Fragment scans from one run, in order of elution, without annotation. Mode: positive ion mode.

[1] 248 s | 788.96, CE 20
BEGIN PEAKS
789.17|19
788.62|14
786.61|70
249.18|19
191.14|19
184.08|36
177.12|22
161.12|15
159.14|21
147.11|50
145.13|19
133.09|71
129.10|15
117.10|20
115.12|19
103.08|42
101.10|18
101.06|34
89.06|100
87.09|15
87.05|17
73.03|16
END PEAKS

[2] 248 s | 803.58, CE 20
BEGIN PEAKS
800.97|14
205.15|14
191.13|46
184.08|21
177.12|27
159.14|17
147.11|39
145.13|16
133.09|79
131.11|20
117.10|20
115.12|14
103.08|59
101.10|30
101.06|22
89.06|100
87.08|18
73.07|21
END PEAKS

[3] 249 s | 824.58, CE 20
BEGIN PEAKS
824.38|19
549.50|34
249.17|19
191.13|47
177.12|28
161.12|21
147.11|45
145.13|19
133.09|74
131.11|18
129.10|21
117.10|17
103.08|65
101.06|31
89.06|100
87.08|27
87.05|23
END PEAKS

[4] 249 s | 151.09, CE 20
BEGIN PEAKS
93.07|100
END PEAKS

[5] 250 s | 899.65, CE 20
BEGIN PEAKS
899.65|46
887.58|13
627.55|43
625.53|20
451.33|29
450.33|100
433.32|28
432.32|88
415.31|16
414.31|40
147.11|13
145.13|13
133.09|22
103.08|19
89.06|22
87.05|16
END PEAKS

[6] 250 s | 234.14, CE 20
BEGIN PEAKS
217.12|6
214.15|13
200.11|11
199.10|100
196.14|6
181.09|43
164.08|6
163.08|52
153.10|40
145.07|8
136.09|10
135.09|89
121.07|11
119.09|6
117.07|24
107.09|20
107.05|15
94.08|7
93.07|93
91.06|26
85.03|6
79.06|14
END PEAKS

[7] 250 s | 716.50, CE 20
BEGIN PEAKS
191.13|16
177.12|24
159.14|12
147.11|33
133.09|56
117.10|13
115.12|20
103.08|55
101.10|24
101.06|18
89.06|100
87.08|18
87.05|13
73.07|12
END PEAKS

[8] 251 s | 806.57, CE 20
BEGIN PEAKS
806.58|37
806.17|12
205.15|11
191.13|19
184.08|21
177.12|24
159.14|12
147.11|46
145.13|20
133.09|68
117.10|14
115.12|15
103.08|42
101.10|23
101.06|12
89.06|100
87.08|15
87.05|13
END PEAKS

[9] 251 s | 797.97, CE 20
BEGIN PEAKS
205.15|20
191.13|29
177.12|29
159.14|21
147.11|57
145.13|23
133.09|79
131.11|18
129.10|18
115.12|22
103.08|69
101.06|25
99.09|16
89.06|100
87.09|29
87.05|27
END PEAKS

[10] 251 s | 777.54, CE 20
BEGIN PEAKS
777.36|17
249.18|14
235.16|13
205.15|22
191.13|31
184.08|17
177.12|23
147.11|36
145.13|14
133.09|76
131.11|15
129.10|12
117.10|13
115.12|21
103.08|56
101.10|14
101.06|20
89.06|100
87.08|24
87.05|15
73.03|13
END PEAKS

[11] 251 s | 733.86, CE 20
BEGIN PEAKS
235.16|14
205.15|18
191.13|32
184.08|19
177.12|33
161.12|15
159.14|13
147.11|49
133.09|81
131.11|13
129.09|12
117.10|14
103.08|55
101.10|18
101.06|24
89.06|100
87.08|23
87.05|13
73.07|13
END PEAKS

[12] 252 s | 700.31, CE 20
BEGIN PEAKS
700.31|33
450.33|21
432.32|32
415.31|19
414.31|64
191.13|33
184.08|52
177.12|25
147.11|43
145.13|17
133.09|78
129.10|21
117.10|20
103.08|59
101.10|18
89.06|100
END PEAKS

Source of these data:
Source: Homo sapiens
Mass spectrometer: Bruker Impact II QqTOF
Study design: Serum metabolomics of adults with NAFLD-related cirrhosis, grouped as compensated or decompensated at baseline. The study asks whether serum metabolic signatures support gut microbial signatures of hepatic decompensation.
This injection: material: serum; clinical group: decompensated NAFLD-related cirrhosis; method: HILIC; SeQuant ZIC-pHILIC Column; Bruker Impact II QqTOF; chromatography: HILIC; SeQuant ZIC-pHILIC Column
Study: Cirrhosis-related metabolomics study
